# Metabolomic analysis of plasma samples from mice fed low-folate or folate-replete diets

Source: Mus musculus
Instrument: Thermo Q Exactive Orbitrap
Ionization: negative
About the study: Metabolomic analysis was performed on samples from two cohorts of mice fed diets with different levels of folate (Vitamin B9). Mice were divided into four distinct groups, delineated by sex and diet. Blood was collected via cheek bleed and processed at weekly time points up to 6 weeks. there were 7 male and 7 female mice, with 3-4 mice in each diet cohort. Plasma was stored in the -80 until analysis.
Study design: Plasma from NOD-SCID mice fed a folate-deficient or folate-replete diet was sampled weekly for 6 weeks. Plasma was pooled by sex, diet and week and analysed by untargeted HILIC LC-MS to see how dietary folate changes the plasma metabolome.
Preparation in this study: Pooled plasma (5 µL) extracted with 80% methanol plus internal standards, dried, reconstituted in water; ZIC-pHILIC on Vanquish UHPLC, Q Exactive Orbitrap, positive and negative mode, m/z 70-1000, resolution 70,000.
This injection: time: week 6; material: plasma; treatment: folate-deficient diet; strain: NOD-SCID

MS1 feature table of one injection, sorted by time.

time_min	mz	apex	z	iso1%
1.54	98.396	1.3e5	-	-
1.54	772.530	9.7e4	-	-
1.54	95.283	9.4e4	-	-
1.54	501.766	7.7e4	-	-
1.54	899.571	7.6e4	-	-
1.54	500.758	7.6e4	-	-
1.54	506.272	7.5e4	-	-
1.54	96.399	7.4e4	-	-
1.54	588.469	7.3e4	-	-
1.54	98.508	7.1e4	-	-
1.54	93.731	6.9e4	-	-
1.54	653.518	6.5e4	-	-
1.54	902.373	5.7e4	-	-
1.54	602.449	5.3e4	-	-
1.54	668.285	5.3e4	-	-
1.54	605.407	5.1e4	-	-
1.54	95.395	4.8e4	-	-
1.54	96.735	3.9e4	-	-
1.56	626.274	2.4e5	1	33
1.56	473.284	2.1e5	1	29
1.56	434.310	2.0e5	-	-
1.56	529.427	1.9e5	1	29
1.56	561.492	1.7e5	1	40
1.56	911.570	1.6e5	1	50
1.56	264.210	1.3e5	-	-
1.56	456.275	1.3e5	-	-
1.56	94.069	1.3e5	-	-
1.56	616.466	1.3e5	1	54
1.56	771.524	1.2e5	-	-
1.56	288.239	1.2e5	-	-
1.56	487.751	9.5e4	-	-
1.56	864.544	8.0e4	-	-
1.56	499.751	7.7e4	-	-
1.56	527.411	7.5e4	-	-
1.56	298.276	5.8e4	-	-
1.56	901.369	5.8e4	-	-
1.58	328.287	1.9e5	-	-
1.58	96.288	1.5e5	-	-
1.58	575.471	1.5e5	-	-
1.58	286.223	1.3e5	-	-
1.58	277.720	1.3e5	-	-
1.58	573.455	1.3e5	-	-
1.58	913.586	1.1e5	1	38
1.58	477.396	1.0e5	-	-
1.58	339.328	9.9e4	-	-
1.58	653.304	9.6e4	-	-
1.58	804.557	8.2e4	-	-
1.58	890.559	8.0e4	1	79
1.58	553.427	7.2e4	-	-
1.58	250.696	6.6e4	-	-
1.58	498.932	6.6e4	-	-
1.58	808.590	6.5e4	-	-
1.58	406.279	6.0e4	-	-
1.58	96.286	5.0e4	-	-
1.58	697.296	4.9e4	-	-
1.58	300.292	4.6e4	-	-
1.58	852.583	4.2e4	-	-
1.58	608.400	4.2e4	-	-
1.58	93.956	4.1e4	-	-
1.60	747.523	2.4e5	1	56
1.60	764.528	2.2e5	-	-
1.60	93.621	1.9e5	-	-
1.60	421.228	1.6e5	-	-
1.60	430.378	1.1e5	-	-
1.60	266.226	8.7e4	2	54
1.60	782.574	8.0e4	-	-
1.60	263.202	7.2e4	-	-
1.60	516.290	5.9e4	-	-
1.60	854.598	5.8e4	-	-
1.60	828.580	5.6e4	-	-
1.60	337.206	4.8e4	-	-
1.62	125.900	2.1e5	-	-
1.62	499.381	1.5e5	1	38
1.62	337.312	1.5e5	-	-
1.62	254.250	1.5e5	-	-
1.62	714.513	1.5e5	-	-
1.62	475.381	1.5e5	-	-
1.62	757.564	1.4e5	-	-
1.62	91.178	1.3e5	-	-
1.62	788.553	1.0e5	-	-
1.62	93.732	9.7e4	-	-
1.62	724.504	8.4e4	-	-
1.62	536.506	8.2e4	-	-
1.62	730.483	7.7e4	-	-
1.62	812.550	7.1e4	-	-
1.62	96.735	6.4e4	-	-
1.62	226.182	5.9e4	-	-
1.62	593.481	5.8e4	-	-
1.62	342.136	5.5e4	-	-
1.62	93.956	5.0e4	-	-
1.62	300.255	4.3e4	-	-
1.64	279.164	2.7e5	-	-
1.64	91.066	2.5e5	-	-
1.64	577.486	1.6e5	-	-
1.64	721.483	1.4e5	-	-
1.64	722.490	1.1e5	-	-
1.64	788.527	9.7e4	-	-
1.64	781.564	8.0e4	-	-
1.64	816.581	7.9e4	-	-
1.64	91.064	7.8e4	-	-
